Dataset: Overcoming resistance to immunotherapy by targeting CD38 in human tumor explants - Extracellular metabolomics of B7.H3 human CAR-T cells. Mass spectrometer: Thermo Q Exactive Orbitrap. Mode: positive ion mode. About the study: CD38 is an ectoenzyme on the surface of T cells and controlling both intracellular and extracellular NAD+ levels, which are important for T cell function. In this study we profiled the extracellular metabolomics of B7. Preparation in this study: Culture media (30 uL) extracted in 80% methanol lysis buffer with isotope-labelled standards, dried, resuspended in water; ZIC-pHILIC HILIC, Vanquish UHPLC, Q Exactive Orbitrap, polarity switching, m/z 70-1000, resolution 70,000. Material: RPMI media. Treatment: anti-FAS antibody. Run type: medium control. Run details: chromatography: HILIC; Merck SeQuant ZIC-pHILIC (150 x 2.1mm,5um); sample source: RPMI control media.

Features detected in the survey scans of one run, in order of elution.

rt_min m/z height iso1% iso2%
9.06 263.074 4.8e5 - -
9.06 548.200 4.7e5 - -
9.06 321.093 4.7e5 - -
9.06 188.103 4.7e5 - -
9.06 218.103 4.6e5 - -
9.06 303.082 4.1e5 - -
9.06 187.108 3.9e5 - -
9.08 229.130 3.0e6 - -
9.08 579.152 1.4e6 - -
9.08 188.067 9.5e5 - -
9.08 364.122 7.3e5 - -
9.08 376.090 7.2e5 - -
9.08 215.103 6.8e5 - -
9.08 181.090 6.7e5 - -
9.08 197.092 6.5e5 - -
9.08 200.092 5.9e5 - -
9.08 342.140 5.1e5 - -
9.08 131.082 4.2e5 - -
9.08 214.108 3.4e5 - -
9.08 199.108 3.4e5 - -
9.10 145.050 2.5e6 - -
9.10 85.029 2.0e6 - -
9.10 127.039 1.5e6 - -
9.10 430.109 1.4e6 19 -
9.10 345.056 1.1e6 - -
9.10 335.014 8.7e5 - -
9.10 175.119 8.5e5 - -
9.10 238.119 6.8e5 - -
9.10 166.090 6.4e5 - -
9.10 222.097 5.5e5 - -
9.10 219.027 5.2e5 - -
9.10 250.092 4.6e5 - -
9.10 265.057 4.0e5 - -
9.10 194.093 3.7e5 - -
9.10 274.104 3.3e5 - -
9.10 190.071 3.1e5 - -
9.12 759.215 2.8e6 30 11
9.12 244.079 2.5e6 - -
9.12 148.043 1.8e6 - -
9.12 306.030 1.4e6 - -
9.12 758.217 1.4e6 - -
9.12 277.103 1.1e6 - -
9.12 578.155 7.6e5 - -
9.12 284.080 7.5e5 - -
9.12 221.063 7.5e5 - -
9.12 258.061 7.1e5 - -
9.12 382.152 6.6e5 - -
9.12 217.082 6.6e5 - -
9.12 333.099 6.1e5 - -
9.12 293.134 5.3e5 - -
9.12 313.052 4.5e5 - -
9.12 602.190 4.1e5 - -
9.12 555.223 3.5e5 - -
9.12 273.156 3.4e5 - -
9.14 302.071 3.1e6 - -
9.14 234.077 3.0e6 - -
9.14 323.095 2.2e6 - -
9.14 406.080 1.6e6 - -
9.14 495.076 1.5e6 22 -
9.14 155.045 1.2e6 - -
9.14 173.056 9.5e5 - -
9.14 166.071 9.3e5 - -
9.14 201.087 8.9e5 - -
9.14 571.166 8.1e5 - -
9.14 675.139 6.9e5 - -
9.14 383.116 6.8e5 - -
9.14 389.167 6.6e5 - -
9.14 191.066 6.4e5 - -
9.14 281.030 6.1e5 - -
9.14 208.082 5.7e5 - -
9.14 133.105 5.6e5 - -
9.14 482.135 5.5e5 - -
9.14 683.125 5.4e5 - -
9.14 323.000 5.4e5 - -
9.14 184.046 5.3e5 - -
9.14 119.045 4.7e5 - -
9.14 192.087 4.4e5 - -
9.14 280.102 4.1e5 - -
9.14 566.210 4.0e5 - -
9.14 238.092 3.9e5 - -
9.14 250.051 3.7e5 - -
9.15 163.060 1.6e6 - -
9.15 404.156 6.5e5 - -
9.15 149.024 5.9e5 - -
9.15 469.080 5.0e5 - -
9.15 293.098 5.0e5 - -
9.15 346.125 3.9e5 - -
9.15 595.126 3.4e5 - -
9.15 674.141 3.1e5 - -
9.17 165.051 8.1e5 - -
9.17 367.150 5.5e5 - -
9.17 261.108 4.7e5 - -
9.17 490.121 3.7e5 - -
9.17 194.085 3.4e5 - -
9.19 302.135 1.9e6 - -
9.19 160.108 1.0e6 - -
9.19 166.098 7.6e5 - -
9.19 286.151 5.8e5 - -
9.19 187.225 5.0e5 - -
9.19 345.077 4.9e5 - -
9.21 515.190 1.6e6 - -
9.21 95.060 1.3e6 - -
9.21 130.040 9.6e5 - -
9.21 130.038 9.6e5 - -
9.23 152.032 3.3e6 - -
9.23 357.108 3.2e6 - -
9.23 185.032 3.1e6 - -
9.23 130.060 1.7e6 - -
9.23 147.088 1.6e6 - -
9.23 356.111 8.7e5 - -
9.23 189.124 6.8e5 - -
9.23 297.131 3.8e5 - -
9.25 191.041 2.5e6 - -
9.25 337.109 6.5e5 - -
9.25 331.111 6.4e5 - -
9.27 130.089 3.4e6 - -
9.27 147.086 2.2e6 - -
9.27 130.058 1.9e6 - -
9.27 85.052 5.6e5 - -
9.27 324.116 5.3e5 - -
9.29 157.097 1.2e6 - -
9.29 315.115 9.4e5 - -
9.29 111.044 7.1e5 - -
9.29 82.065 6.2e5 - -
9.29 481.195 5.6e5 - -
9.29 225.054 4.1e5 - -
9.31 211.108 7.4e5 - -
9.31 187.108 4.1e5 - -
9.31 91.736 4.1e5 - -
9.33 112.039 1.5e6 - -
9.33 112.076 7.2e5 - -
9.33 489.249 6.2e5 - -
9.35 140.071 2.0e6 - -
9.35 293.145 1.4e6 - -
9.35 173.092 1.4e6 - -
9.35 80.050 5.7e5 - -
9.35 315.128 5.5e5 - -
9.35 112.112 3.8e5 - -
9.36 147.091 1.2e6 - -
9.36 130.062 1.1e6 - -
9.36 358.164 9.0e5 - -
9.36 127.087 4.9e5 - -
9.38 190.119 3.1e6 - -
9.38 147.058 1.7e6 - -
9.38 130.034 1.5e6 - -
9.38 149.083 1.5e6 - -
9.38 147.065 1.4e6 - -
9.38 130.066 1.1e6 - -
9.38 139.087 8.2e5 - -
9.38 103.087 5.2e5 - -
9.40 295.114 3.2e6 - -
9.40 290.085 1.6e6 - -
9.40 259.092 1.0e6 - -
9.40 269.062 1.0e6 - -
9.40 232.082 6.7e5 - -
9.40 194.129 6.4e5 - -
9.40 950.821 3.3e5 - -
9.42 110.060 1.8e6 - -
9.42 130.091 1.3e6 - -
9.42 317.095 1.3e6 - -
9.42 133.066 1.0e6 - -
9.42 153.066 8.1e5 - -
9.42 238.119 6.0e5 - -
9.42 100.076 4.0e5 - -
9.44 261.144 8.9e5 - -
9.44 170.081 6.3e5 - -
9.44 143.082 4.9e5 - -
9.46 74.024 1.6e6 - -
9.46 157.061 1.2e6 - -
9.46 176.103 1.1e6 - -
9.46 951.043 4.3e5 - -
9.48 88.039 1.8e6 - -
9.48 298.040 6.4e5 - -
9.48 287.084 5.2e5 - -
9.48 219.996 4.5e5 - -
9.48 318.145 4.3e5 - -
9.50 231.098 1.7e6 12 -
9.50 134.058 1.3e6 - -
9.50 445.093 1.0e6 - -
9.50 264.119 4.3e5 - -
9.50 233.125 3.8e5 - -
9.50 383.039 3.5e5 - -
9.50 70.029 3.5e5 - -
9.52 177.025 1.8e6 - -
9.52 178.087 5.1e5 - -
9.52 171.017 5.0e5 - -
9.52 169.097 4.2e5 - -
9.52 136.076 4.2e5 - -
9.52 951.154 3.4e5 - -
9.54 114.091 3.2e6 - -
9.54 219.134 8.8e5 - -
9.54 299.135 7.2e5 - -
9.54 189.087 6.0e5 - -
9.54 288.119 5.6e5 - -
9.54 193.097 5.3e5 - -
9.54 72.081 4.9e5 - -
9.54 248.124 3.2e5 - -
9.56 342.139 1.7e6 - -
9.56 868.368 1.7e6 51 -
9.56 364.122 1.7e6 - -
9.56 876.882 1.6e6 82 -
9.56 167.082 7.9e5 - -
9.56 205.118 5.0e5 - -
9.56 285.069 4.8e5 - -
9.56 199.072 3.7e5 - -
9.56 318.130 3.5e5 - -
9.56 204.134 3.2e5 - -
9.58 161.129 2.7e6 8 -
9.58 228.111 7.3e5 - -
9.58 166.098 6.6e5 - -
9.58 181.109 6.0e5 - -
9.58 245.077 5.2e5 - -
9.58 227.102 4.5e5 - -
9.58 307.104 4.5e5 - -
9.58 879.358 4.3e5 - -
9.58 213.087 3.7e5 - -
9.59 191.066 2.0e6 - -
9.59 210.088 1.5e6 12 -
9.59 249.096 1.4e6 - -
9.59 229.082 4.0e5 - -
9.61 267.098 3.2e6 - -
9.61 120.045 1.5e6 - -
9.61 173.056 3.7e5 - -
9.61 342.103 3.5e5 - -
9.63 868.870 1.3e6 - -
9.63 289.079 4.2e5 - -
9.63 144.077 3.9e5 - -
9.63 209.104 3.5e5 - -
9.65 148.097 8.7e5 - -
9.65 204.111 4.6e5 - -
9.65 326.108 4.5e5 - -
9.65 197.092 3.7e5 - -
9.67 126.055 1.8e6 12 -
9.67 302.098 1.3e6 - -
9.67 274.103 9.1e5 - -
9.67 186.088 7.2e5 - -
9.67 219.098 6.7e5 - -
9.67 188.056 5.6e5 - -
9.67 156.083 4.9e5 - -
9.67 317.146 4.6e5 - -
9.67 213.048 4.5e5 - -
9.67 339.103 4.4e5 - -
9.67 127.039 4.0e5 - -
9.67 203.104 3.8e5 - -
9.69 118.079 1.4e6 - -
9.69 157.074 1.0e6 - -
9.69 324.068 7.7e5 - -
9.69 268.093 7.4e5 - -
9.69 912.599 6.0e5 - -
9.69 158.154 6.0e5 - -
9.69 118.065 5.7e5 - -
9.69 247.165 4.4e5 - -
9.69 465.170 4.4e5 - -
9.69 301.151 4.2e5 - -
9.69 179.082 4.1e5 - -
9.69 303.082 3.4e5 - -
9.69 206.114 3.2e5 - -
9.69 391.174 3.2e5 - -
9.69 445.193 3.1e5 - -
9.71 150.014 6.9e5 - -
9.71 156.070 5.7e5 - -
9.71 156.071 5.5e5 - -
9.71 152.034 4.2e5 - -
9.71 139.050 4.0e5 - -
9.71 123.055 3.9e5 - -
9.71 97.029 3.1e5 - -
9.73 125.071 2.8e6 - -
9.73 217.082 6.2e5 - -
9.73 115.075 4.6e5 - -
9.73 200.056 4.5e5 - -
9.73 273.065 4.5e5 - -
9.75 175.119 1.9e6 - -
9.75 365.106 1.4e6 - -
9.75 150.076 1.4e6 - -
9.75 384.115 1.1e6 - -
9.75 311.095 9.9e5 - -
9.75 178.071 6.9e5 - -
9.75 146.165 5.7e5 - -
9.75 79.043 5.6e5 - -
9.75 184.027 5.5e5 - -
9.75 250.051 4.0e5 - -
9.77 305.146 3.1e6 16 -
9.77 110.057 2.9e6 - -
9.77 235.129 2.7e6 11 -
9.77 234.077 1.2e6 - -
9.77 315.154 1.1e6 - -
9.77 154.098 1.0e6 - -
9.77 353.119 6.7e5 - -
9.77 156.084 5.2e5 - -
9.77 117.066 4.4e5 - -
9.77 107.047 4.1e5 - -
9.77 188.092 4.0e5 - -
9.77 912.864 3.9e5 - -
9.79 194.085 1.1e6 - -
9.79 243.074 9.4e5 - -
9.79 224.067 8.1e5 - -
9.79 300.130 7.1e5 - -
9.79 106.046 6.3e5 - -
9.79 257.077 5.7e5 - -
9.79 252.108 4.5e5 - -
9.79 254.114 3.6e5 - -
9.79 279.159 3.2e5 - -
9.81 216.063 8.7e5 - -
9.81 215.103 3.6e5 - -
9.81 323.145 3.2e5 - -
9.82 215.114 6.5e5 - -
9.82 273.108 4.4e5 - -
9.82 148.070 3.7e5 - -
9.84 164.092 1.7e6 - -
9.84 302.135 3.9e5 - -
9.84 339.065 3.8e5 - -
9.84 361.059 3.6e5 - -
9.84 855.808 3.2e5 - -
9.86 153.071 7.5e5 - -
9.86 89.055 7.1e5 - -
9.86 107.066 5.7e5 - -
9.86 317.083 5.4e5 - -
9.88 114.055 1.5e6 - -
9.88 131.034 8.7e5 - -
9.88 170.043 5.9e5 - -
9.88 133.097 5.1e5 - -
9.88 158.093 4.9e5 - -
9.88 232.093 3.2e5 - -
9.90 115.087 2.0e6 - -
9.90 192.024 1.9e6 - -
9.90 177.101 1.3e6 - -
9.90 148.069 1.2e6 - -
9.90 70.065 9.6e5 - -
9.90 269.026 8.0e5 - -
9.90 226.038 5.6e5 - -
9.90 148.050 5.5e5 - -
9.90 85.029 5.3e5 - -
9.90 130.057 4.9e5 - -
9.90 148.014 4.7e5 - -
9.90 245.113 3.8e5 - -
9.90 351.199 3.1e5 - -
9.92 214.059 1.8e6 - -
9.92 212.005 9.1e5 - -
9.92 141.066 7.3e5 - -
9.92 130.046 4.6e5 - -
9.94 249.145 2.4e6 12 -
9.94 130.159 1.7e6 10 -
9.94 160.074 7.2e5 - -
9.94 299.037 6.7e5 - -
9.94 159.083 6.4e5 - -
9.94 159.070 5.2e5 - -
9.94 256.140 3.3e5 - -
9.96 319.161 2.4e6 11 -
9.96 124.087 1.3e6 - -
9.96 200.103 1.2e6 - -
9.96 332.193 9.3e5 - -
9.96 152.047 6.7e5 - -
9.96 130.098 5.9e5 - -
9.96 118.065 5.7e5 - -
9.96 89.071 5.5e5 - -
9.96 263.124 4.8e5 - -
9.96 321.140 3.2e5 - -
9.96 187.144 3.1e5 - -
9.96 115.095 3.1e5 - -
9.98 241.130 2.2e6 12 -
9.98 285.119 1.3e6 - -
9.98 123.040 1.2e6 - -
9.98 309.129 1.0e6 - -
9.98 256.093 9.0e5 - -
9.98 185.103 8.5e5 - -
9.98 164.056 4.3e5 - -
9.98 289.140 3.4e5 - -
9.98 280.102 3.4e5 - -
9.98 307.063 3.2e5 - -
9.98 241.155 3.2e5 - -
10.00 259.140 2.0e6 12 -
10.00 273.003 1.6e6 - -
10.00 271.140 1.4e6 - -
10.00 245.077 5.1e5 - -
10.00 302.146 4.5e5 - -
10.00 219.134 3.2e5 - -
10.00 950.709 3.2e5 - -
10.00 912.732 3.1e5 - -
10.02 178.009 1.7e6 - -
10.02 260.074 7.4e5 - -
10.02 263.087 5.6e5 - -
10.02 294.985 4.9e5 - -
10.04 139.055 3.2e6 - -
10.04 238.092 2.3e6 - -
10.04 202.071 1.3e6 - -
10.04 356.155 8.1e5 - -
10.04 912.666 3.7e5 - -
10.04 855.811 3.1e5 - -
10.06 177.062 2.1e6 - -
10.06 74.024 1.9e6 - -
10.06 215.018 1.4e6 - -
10.06 218.114 6.1e5 - -
10.06 329.062 5.7e5 - -
10.06 289.052 4.4e5 - -
10.07 275.087 1.2e6 - -
10.07 157.061 7.8e5 - -
10.07 279.119 6.5e5 - -
10.07 252.134 4.5e5 - -
10.07 92.046 4.2e5 - -
10.07 307.114 3.6e5 - -
